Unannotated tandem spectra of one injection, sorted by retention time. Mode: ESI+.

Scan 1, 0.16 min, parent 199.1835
m [4-15%]: [97.1023, 181.1602, 114.0561]
s [15-50%]: [83.0868, 181.0886, 81.0711, 169.0517, 95.0869, 140.0483, 111.1182, 97.0661, 121.1024]
vs [50-100%]: [199.1812, 100.0761]

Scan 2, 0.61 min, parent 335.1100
w [0-4%]: [142.1246, 95.0502, 215.1413, 116.0716, 238.0186, 306.8536]
m [4-15%]: [86.0978, 187.1472, 84.0457, 120.0824, 85.0294]
s [15-50%]: [138.0630]
vs [50-100%]: [335.1089, 137.0597]

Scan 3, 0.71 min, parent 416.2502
m [4-15%]: [223.1184, 113.0611, 187.0972, 205.1096, 279.1485, 110.0720]
s [15-50%]: [131.0706, 149.0809, 86.0978, 75.0453, 372.2023, 129.0561]
vs [50-100%]: [371.1908, 140.0683]

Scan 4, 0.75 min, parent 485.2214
w [0-4%]: [184.1721, 141.0731, 102.0925]
s [15-50%]: [140.0682]
vs [50-100%]: [485.2202]

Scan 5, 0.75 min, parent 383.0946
w [0-4%]: [162.0786, 252.0485, 188.0586, 253.0768]
m [4-15%]: [221.0434, 136.0754, 120.0822, 140.0697, 136.0636, 234.0660, 110.0723]
s [15-50%]: [185.0419]
vs [50-100%]: [383.0948, 252.0724]

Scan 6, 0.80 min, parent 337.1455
w [0-4%]: [150.0680, 139.0517, 120.0815, 121.0416, 321.0635]
m [4-15%]: [207.0958]
vs [50-100%]: [337.1461, 206.0923]

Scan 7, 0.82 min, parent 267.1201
m [4-15%]: [216.8910, 243.9672, 234.9048, 210.1156, 245.0137, 156.0787, 103.0405, 83.0617, 95.0618, 209.0815]
s [15-50%]: [222.1602, 244.8862, 110.0717]
vs [50-100%]: [267.1197]

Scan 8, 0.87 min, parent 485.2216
w [0-4%]: [203.0546, 102.0925, 296.9282, 435.1158, 88.0417]
m [4-15%]: [184.1697]
s [15-50%]: [140.0681]
vs [50-100%]: [485.2207]

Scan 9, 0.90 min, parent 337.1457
w [0-4%]: [207.0984, 120.0822, 184.1715, 110.0725]
m [4-15%]: [321.0571]
s [15-50%]: [206.0924]
vs [50-100%]: [337.1463]

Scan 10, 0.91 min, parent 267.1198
m [4-15%]: [103.0407, 234.9053, 209.0813, 210.1158, 243.9699, 120.0822]
s [15-50%]: [244.8860, 110.0717, 83.0618, 224.1792, 95.0619, 216.8911, 95.0506]
vs [50-100%]: [222.1600]

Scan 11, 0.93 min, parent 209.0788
m [4-15%]: [205.0409, 109.0652, 151.0753, 187.0298, 185.9302, 84.0457, 181.0878, 86.0978, 93.0712, 181.0519]
s [15-50%]: [149.0600, 203.9385]
vs [50-100%]: [209.0784, 167.0703]

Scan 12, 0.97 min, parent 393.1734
w [0-4%]: [150.0265, 309.1854, 151.0295]
m [4-15%]: [149.0232]
vs [50-100%]: [393.1728]

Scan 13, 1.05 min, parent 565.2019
w [0-4%]: [144.0825, 118.0662]
m [4-15%]: [189.0741, 206.1035]
s [15-50%]: [205.0972, 146.0619]
vs [50-100%]: [188.0706]

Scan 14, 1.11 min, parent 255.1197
m [4-15%]: [213.9231, 89.0602, 133.0878, 186.0239, 223.0970, 239.1523, 109.0659]
s [15-50%]: [232.0267, 214.0161, 188.0366, 170.0260]
vs [50-100%]: [255.1199, 196.1333, 140.0682]

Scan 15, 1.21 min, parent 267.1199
m [4-15%]: [119.0715, 109.0664, 99.0453, 136.0628]
s [15-50%]: [216.8940, 234.9052, 209.0812, 103.0767, 110.0727, 113.9653, 87.0453]
vs [50-100%]: [245.0106, 103.0394, 244.8858]

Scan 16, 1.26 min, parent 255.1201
m [4-15%]: [196.1356, 223.0970, 99.0452, 111.0816, 110.0724, 95.0502, 95.0865, 239.1292, 231.9359, 151.0387, 239.0924, 97.0658]
s [15-50%]: [213.9226]
vs [50-100%]: [140.0682]

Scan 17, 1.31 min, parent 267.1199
m [4-15%]: [110.0730, 245.8889, 263.0246, 131.9755, 81.0711, 246.0169, 147.0565, 227.0028]
s [15-50%]: [216.8910, 234.9015, 113.9653, 209.0817]
vs [50-100%]: [245.0107, 244.8860]

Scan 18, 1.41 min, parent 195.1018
m [4-15%]: [153.0932, 109.0652, 121.1015]
s [15-50%]: [107.0859, 149.0961, 135.0441, 177.0909, 135.0806, 131.0856, 137.0601, 110.0717, 172.9546, 179.0694]
vs [50-100%]: [195.1041]

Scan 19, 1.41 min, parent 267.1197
m [4-15%]: [209.0819, 263.0249, 120.0825, 234.9050, 110.0729, 246.0178, 131.9759, 227.0031, 136.0633, 139.0520]
s [15-50%]: [244.8860, 113.9640, 216.8908]
vs [50-100%]: [245.0105]

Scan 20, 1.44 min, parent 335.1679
w [0-4%]: [188.0733, 229.1008, 319.1315, 153.0926, 132.0819, 86.0976, 110.0725, 125.0607, 139.0400, 293.2001, 302.1070, 109.0664, 95.0504]
vs [50-100%]: [335.1676]

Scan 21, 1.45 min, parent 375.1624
w [0-4%]: [140.0698, 123.0456, 84.0820, 84.0457, 139.0407, 102.0563, 83.0614, 110.0725, 342.9889, 79.1057, 120.0827]
m [4-15%]: [102.0929, 86.0970]
vs [50-100%]: [375.1628]

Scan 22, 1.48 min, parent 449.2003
w [0-4%]: [193.0522, 303.0548, 130.0513, 147.0778, 383.1375, 165.0563, 285.0802]
m [4-15%]: [123.0458, 304.0948, 181.0517, 139.0409]
s [15-50%]: [303.0861, 151.0389]
vs [50-100%]: [449.1991]

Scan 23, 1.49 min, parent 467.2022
w [0-4%]: [225.1133, 267.1238, 123.0449, 140.0695, 287.1302, 289.0767, 223.0966, 139.0400, 449.1857, 265.1083, 155.0716, 319.2638, 422.8305]
vs [50-100%]: [467.2015]

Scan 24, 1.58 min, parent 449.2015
w [0-4%]: [123.0456, 331.1778, 166.0554, 303.0888, 181.0508, 193.0521, 147.0779, 139.0405, 223.0962, 121.0658, 143.1194, 151.0408]
m [4-15%]: [86.0971]
vs [50-100%]: [449.1994]

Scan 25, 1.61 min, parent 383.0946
m [4-15%]: [110.0719, 246.9967, 140.0686, 237.9563, 252.1386, 315.0016, 215.0345, 156.0792, 120.0823, 233.0456, 241.9906]
s [15-50%]: [343.9976, 338.2073]
vs [50-100%]: [383.0940]

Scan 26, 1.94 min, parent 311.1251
w [0-4%]: [183.0804, 293.1185]
m [4-15%]: [251.1063, 275.1061, 249.0906, 257.0959, 151.0391, 254.0890, 139.0502, 269.1169]
s [15-50%]: [253.0856, 225.0910, 212.0785]
vs [50-100%]: [211.0753]

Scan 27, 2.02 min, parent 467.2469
w [0-4%]: [232.0703, 213.1121, 167.0701, 287.1495, 195.1015, 209.0808, 163.0757, 214.1156, 438.1562, 259.0824, 185.0446, 110.0727, 113.0223]
vs [50-100%]: [467.2463]

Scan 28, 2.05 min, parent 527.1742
m [4-15%]: [465.1743, 329.0860, 467.1593, 267.1607, 159.0788, 383.1386, 221.0802, 220.0734, 110.0726, 281.1421, 267.1246]
s [15-50%]: [140.0683, 283.1505]
vs [50-100%]: [527.1730]

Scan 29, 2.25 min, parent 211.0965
m [4-15%]: [95.0860, 107.0859, 163.0752]
s [15-50%]: [153.0910, 149.0598, 99.0445, 93.0704, 181.0858, 135.0804, 109.0651, 133.1013, 107.0494]
vs [50-100%]: [167.0703, 211.0994]

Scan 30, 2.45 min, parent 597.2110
w [0-4%]: [167.0705, 233.0844, 417.1549, 275.0478, 216.1259, 323.1130, 102.0930, 184.1723, 263.0966, 219.1049, 319.0819]
m [4-15%]: [205.0471, 181.0494]
vs [50-100%]: [597.2103]

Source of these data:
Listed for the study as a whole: Homo sapiens, environmental samples
Acquired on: Orbitrap (Q-Exactive)
Preparation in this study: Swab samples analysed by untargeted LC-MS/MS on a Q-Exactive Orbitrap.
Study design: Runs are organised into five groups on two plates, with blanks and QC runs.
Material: swab
Accession: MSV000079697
